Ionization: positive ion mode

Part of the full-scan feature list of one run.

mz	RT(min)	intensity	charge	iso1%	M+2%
524.727	10.81	2.0e0	-	-	-
130.968	10.82	3.8e1	-	-	-
111.985	10.82	1.8e1	-	-	-
199.995	10.82	6.2e0	-	-	-
129.951	10.82	3.0e0	-	-	-
158.009	10.82	1.4e1	-	-	-
101.013	10.83	5.1e0	-	-	-
112.959	10.84	1.7e1	-	-	-
112.516	10.84	1.4e1	-	-	-
114.970	10.86	9.1e0	-	-	-
146.967	10.86	3.1e0	-	-	-
100.509	10.87	3.2e1	-	-	-
101.507	10.87	5.1e0	-	-	-
178.984	10.88	3.0e0	-	-	-
182.985	10.89	2.4e1	-	-	-
113.515	10.89	4.1e0	-	-	-
184.985	10.90	2.4e1	-	-	-
165.990	10.90	1.6e1	-	-	-
109.519	10.91	3.0e0	-	-	-
102.509	10.92	4.1e0	-	-	-
160.958	10.92	3.0e0	-	-	-
139.988	10.93	3.5e1	-	-	-
111.985	10.93	1.5e1	-	-	-
494.316	10.93	4.1e0	-	-	-
561.166	10.93	3.0e0	-	-	-
505.260	10.93	1.7e1	-	-	-
171.141	10.93	4.1e0	-	-	-
492.256	10.94	6.7e0	-	-	-
100.964	10.95	5.1e0	-	-	-
236.934	10.96	8.1e0	-	-	-
527.236	10.96	7.1e0	-	-	-
117.934	10.96	5.1e0	-	-	-
103.959	10.97	4.1e0	-	-	-
158.005	10.98	1.3e1	-	-	-
558.169	10.98	1.3e1	-	-	-
147.970	10.98	6.1e0	-	-	-
101.071	10.98	9.1e0	-	-	-
117.959	10.98	9.1e0	-	-	-
101.009	10.98	6.1e0	-	-	-
100.955	10.98	4.6e0	-	-	-
